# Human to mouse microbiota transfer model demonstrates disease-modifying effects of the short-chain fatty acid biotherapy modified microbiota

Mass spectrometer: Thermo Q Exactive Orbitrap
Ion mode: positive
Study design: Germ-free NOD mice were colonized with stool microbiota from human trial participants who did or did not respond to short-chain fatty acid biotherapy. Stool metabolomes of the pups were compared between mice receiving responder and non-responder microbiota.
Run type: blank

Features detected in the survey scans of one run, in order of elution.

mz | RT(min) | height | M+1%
145.0975 | 28.74 | 2.1e5 | -
243.2070 | 28.74 | 1.6e5 | -
154.1231 | 28.74 | 1.0e5 | -
137.0712 | 28.76 | 1.6e5 | -
399.2522 | 28.76 | 1.5e5 | -
144.1024 | 28.76 | 1.4e5 | -
343.2951 | 28.77 | 2.5e5 | -
236.0741 | 28.77 | 1.6e5 | -
238.1808 | 28.77 | 1.5e5 | -
229.2003 | 28.77 | 1.4e5 | -
169.8766 | 28.77 | 9.1e4 | -
120.0559 | 28.77 | 7.8e4 | -
138.0554 | 28.79 | 1.5e5 | -
164.0792 | 28.79 | 1.4e5 | -
254.1755 | 28.79 | 1.3e5 | -
137.0462 | 28.79 | 9.8e4 | -
112.0508 | 28.79 | 7.9e4 | -
253.1922 | 28.80 | 1.5e5 | -
153.0915 | 28.80 | 1.2e5 | -
226.1806 | 28.80 | 1.2e5 | -
105.0338 | 28.80 | 1.1e5 | -
110.0603 | 28.80 | 1.1e5 | -
292.1911 | 28.80 | 1.1e5 | -
138.0666 | 28.80 | 9.5e4 | -
338.3414 | 28.82 | 1.5e5 | -
247.1797 | 28.82 | 1.3e5 | -
158.1654 | 28.82 | 9.2e4 | -
248.1651 | 28.82 | 7.7e4 | -
119.0818 | 28.84 | 2.6e5 | -
498.3442 | 28.84 | 2.2e5 | -
340.0922 | 28.84 | 1.5e5 | -
169.0977 | 28.84 | 1.4e5 | -
244.1914 | 28.84 | 1.1e5 | -
243.1708 | 28.84 | 8.3e4 | -
543.0971 | 28.84 | 7.5e4 | -
232.9375 | 28.85 | 1.4e5 | -
85.0510 | 28.85 | 9.4e4 | -
280.1641 | 28.85 | 8.0e4 | -
199.1086 | 28.85 | 7.8e4 | -
90.0915 | 28.85 | 7.5e4 | -
115.0869 | 28.87 | 1.0e5 | -
169.0338 | 28.87 | 9.8e4 | -
107.0704 | 28.87 | 8.1e4 | -
319.0552 | 28.90 | 2.0e5 | -
212.0747 | 28.91 | 8.6e4 | -
200.1652 | 28.93 | 9.0e4 | -
213.9108 | 28.96 | 7.7e4 | -
212.1288 | 28.99 | 8.9e4 | -
85.0762 | 29.03 | 1.9e5 | -
110.0715 | 29.03 | 1.6e5 | -
119.0818 | 29.04 | 1.8e5 | -
156.0772 | 29.06 | 8.7e4 | -
341.0369 | 29.11 | 9.6e4 | -
338.9014 | 29.19 | 9.0e4 | -
237.9116 | 29.19 | 7.8e4 | -
340.2044 | 29.25 | 7.4e4 | -
123.9411 | 29.27 | 8.7e4 | -
198.1286 | 29.30 | 1.6e5 | -
298.9091 | 29.30 | 1.2e5 | -
153.0287 | 29.32 | 8.7e4 | -
127.0730 | 29.38 | 7.9e4 | -
128.0822 | 29.45 | 2.3e5 | -
144.0771 | 29.45 | 1.0e5 | -
85.0762 | 29.46 | 2.6e5 | -
101.0712 | 29.46 | 2.0e5 | -
110.0715 | 29.46 | 2.0e5 | -
140.0823 | 29.46 | 1.8e5 | -
98.0715 | 29.46 | 1.6e5 | -
124.0873 | 29.46 | 1.1e5 | -
97.0762 | 29.46 | 1.0e5 | -
126.1029 | 29.46 | 7.7e4 | -
100.1122 | 29.48 | 1.3e5 | -
122.0716 | 29.54 | 2.2e5 | -
340.3282 | 29.59 | 9.4e4 | -
340.3173 | 29.62 | 9.3e4 | -
340.3406 | 29.82 | 7.4e4 | -
166.0883 | 29.83 | 1.1e5 | -
128.0821 | 29.91 | 1.9e5 | -
340.2943 | 29.96 | 7.9e4 | -
85.0762 | 29.98 | 2.2e5 | -
110.0715 | 29.98 | 1.7e5 | -
126.1030 | 29.98 | 8.4e4 | -
144.0771 | 29.98 | 8.2e4 | -
166.0888 | 30.14 | 1.3e5 | -
340.1908 | 30.24 | 1.5e5 | 35
227.1393 | 30.24 | 9.7e4 | -
340.3163 | 30.24 | 8.6e4 | -
453.2383 | 30.24 | 8.4e4 | -
453.3973 | 30.30 | 8.4e4 | -
213.1784 | 30.30 | 7.5e4 | -
119.0818 | 30.41 | 1.8e5 | -
212.1292 | 30.46 | 7.9e4 | -
340.1790 | 30.46 | 7.7e4 | -
103.0868 | 30.59 | 2.5e5 | -
119.0818 | 30.59 | 1.6e5 | -
227.1393 | 30.59 | 8.5e4 | -
122.5474 | 30.64 | 7.5e4 | -
235.9133 | 30.69 | 2.0e5 | -
340.1918 | 30.69 | 1.1e5 | -
340.3159 | 30.70 | 8.1e4 | -
413.2890 | 30.80 | 8.6e4 | -
235.9133 | 30.87 | 1.9e5 | -
103.0868 | 30.93 | 1.7e5 | -
362.2413 | 30.95 | 7.6e4 | -
340.2040 | 30.98 | 1.1e5 | -
340.1782 | 31.04 | 9.7e4 | -
166.0897 | 31.19 | 7.9e4 | -
340.3388 | 31.22 | 8.9e4 | -
340.8049 | 31.22 | 7.9e4 | -
103.0868 | 31.24 | 2.6e5 | -
235.9136 | 31.28 | 2.1e5 | -
340.1920 | 31.28 | 1.1e5 | -
340.3161 | 31.30 | 1.0e5 | -
207.1863 | 31.30 | 8.7e4 | -
103.0868 | 31.40 | 2.2e5 | -
340.2036 | 31.51 | 1.0e5 | -
138.0666 | 31.51 | 7.5e4 | -
453.2586 | 31.51 | 7.4e4 | -
119.0818 | 31.53 | 2.0e5 | -
128.0821 | 31.53 | 1.5e5 | -
340.3294 | 31.57 | 1.4e5 | -
453.4523 | 31.57 | 8.1e4 | -
235.9133 | 31.61 | 2.2e5 | -
103.0868 | 31.72 | 2.0e5 | -
340.3163 | 31.74 | 8.3e4 | -
166.0877 | 31.75 | 1.2e5 | -
340.2263 | 31.78 | 1.4e5 | -
